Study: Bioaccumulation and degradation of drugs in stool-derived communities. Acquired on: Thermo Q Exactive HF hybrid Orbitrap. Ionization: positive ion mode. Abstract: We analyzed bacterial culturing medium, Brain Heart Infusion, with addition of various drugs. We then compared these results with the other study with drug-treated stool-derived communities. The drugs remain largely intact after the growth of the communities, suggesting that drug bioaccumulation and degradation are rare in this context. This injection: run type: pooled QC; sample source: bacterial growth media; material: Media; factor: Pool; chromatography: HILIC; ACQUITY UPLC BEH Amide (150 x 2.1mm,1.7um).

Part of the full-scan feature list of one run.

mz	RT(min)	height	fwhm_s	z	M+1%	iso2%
329.1501	2.24	1.1e6	3	-	-	-
474.2352	2.24	7.0e5	3	-	-	-
226.1185	2.24	4.1e5	3	-	-	-
444.0571	2.24	3.7e5	2	-	-	-
288.1348	2.24	3.1e5	2	-	-	-
202.0824	2.25	2.7e6	2	-	-	-
160.1082	2.25	2.1e6	3	-	-	-
247.1081	2.25	1.8e6	2	-	-	-
185.0558	2.25	1.2e6	2	-	-	-
213.0870	2.25	6.2e5	2	-	-	-
229.0835	2.25	6.1e5	2	-	-	-
130.0501	2.25	6.0e5	5	-	-	-
427.2074	2.25	4.7e5	3	-	-	-
136.0758	2.25	4.0e5	2	-	-	-
187.0715	2.25	3.4e5	3	-	-	-
63.7905	2.26	1.2e6	2	-	-	-
336.1921	2.26	1.2e6	2	-	-	-
375.1914	2.26	1.1e6	2	-	-	-
332.1277	2.26	6.4e5	2	-	-	-
288.1559	2.26	4.5e5	5	-	-	-
279.1376	2.26	3.8e6	2	1	9	-
273.1919	2.26	2.1e6	2	-	-	-
84.9117	2.26	1.5e6	2	-	-	-
157.1085	2.26	1.5e6	2	-	-	-
490.2765	2.26	1.1e6	3	-	-	-
159.1241	2.26	1.1e6	2	-	-	-
199.0714	2.26	1.1e6	4	-	-	-
167.0814	2.26	9.7e5	2	-	-	-
235.1438	2.26	8.0e5	2	-	-	-
371.1928	2.26	8.0e5	2	-	-	-
191.0850	2.26	6.8e5	2	-	-	-
223.1076	2.26	6.8e5	2	-	-	-
417.2166	2.26	6.7e5	4	-	-	-
257.1499	2.26	6.2e5	4	-	-	-
167.1181	2.26	5.9e5	1	-	-	-
253.0303	2.26	5.9e5	2	-	-	-
237.1347	2.26	5.6e5	2	-	-	-
321.1561	2.26	4.7e5	2	-	-	-
86.9091	2.26	4.6e5	2	-	-	-
375.2032	2.26	4.1e5	1	-	-	-
338.1355	2.26	3.9e5	2	-	-	-
249.1238	2.26	3.8e5	2	-	-	-
186.1241	2.26	3.6e5	2	-	-	-
116.1072	2.26	3.4e5	2	-	-	-
242.1864	2.27	3.7e6	2	-	-	-
229.0643	2.27	3.6e6	2	-	-	-
141.1023	2.27	3.5e6	2	-	-	-
227.1392	2.27	2.8e6	3	1	20	-
196.0969	2.27	1.8e6	2	-	-	-
408.2241	2.27	1.6e6	1	-	-	-
210.1007	2.27	1.5e6	1	-	-	-
287.1717	2.27	1.2e6	3	-	-	-
182.9852	2.27	1.2e6	3	-	-	-
712.4135	2.27	6.5e5	3	-	-	-
213.1599	2.27	6.4e5	2	-	-	-
201.1235	2.27	4.3e5	2	-	-	-
181.1085	2.27	3.9e5	2	-	-	-
327.0082	2.27	3.1e5	2	-	-	-
260.1430	2.28	3.7e6	2	-	-	-
499.1991	2.28	3.2e6	3	-	-	-
84.0812	2.28	2.7e6	2	-	-	-
216.0980	2.28	2.6e6	4	-	-	-
477.2378	2.28	1.2e6	3	-	-	-
601.3355	2.28	1.1e6	1	-	-	-
269.1262	2.28	1.0e6	2	-	-	-
354.1789	2.28	9.4e5	1	-	-	-
189.1135	2.28	6.4e5	1	-	-	-
272.1609	2.28	5.7e5	2	-	-	-
112.8960	2.28	3.4e6	3	-	-	-
145.1084	2.28	1.7e6	2	-	-	-
114.8930	2.28	1.1e6	3	-	-	-
96.3098	2.28	8.6e5	2	-	-	-
297.1326	2.28	8.1e5	3	-	-	-
77.0392	2.28	6.9e5	2	-	-	-
468.2455	2.28	4.8e5	2	-	-	-
107.0495	2.29	4.7e6	2	-	-	-
167.0833	2.29	4.6e6	2	-	-	-
210.1286	2.29	4.4e6	2	1	14	-
146.0601	2.29	3.0e6	2	-	-	-
91.0546	2.29	2.7e6	2	-	-	-
144.0810	2.29	2.6e6	2	-	-	-
159.0919	2.29	2.2e6	2	-	-	-
664.1917	2.29	1.7e6	2	-	-	-
166.6876	2.29	1.7e6	2	-	-	-
165.4882	2.29	1.6e6	2	-	-	-
206.0947	2.29	1.5e6	2	-	-	-
132.0810	2.29	1.4e6	2	-	-	-
190.0862	2.29	1.4e6	2	-	-	-
207.1131	2.29	1.1e6	2	-	-	-
192.0959	2.29	1.1e6	2	-	-	-
121.0780	2.29	1.1e6	3	-	-	-
93.0703	2.29	9.5e5	2	-	-	-
215.1390	2.29	8.7e5	3	-	-	-
121.0650	2.29	4.7e5	2	-	-	-
484.0444	2.29	2.0e6	2	-	-	-
353.1376	2.29	1.5e6	2	-	-	-
315.9308	2.29	1.5e6	2	-	-	-
315.1819	2.29	1.4e6	2	-	-	-
462.2466	2.29	1.3e6	3	-	-	-
104.0628	2.29	4.5e5	2	-	-	-
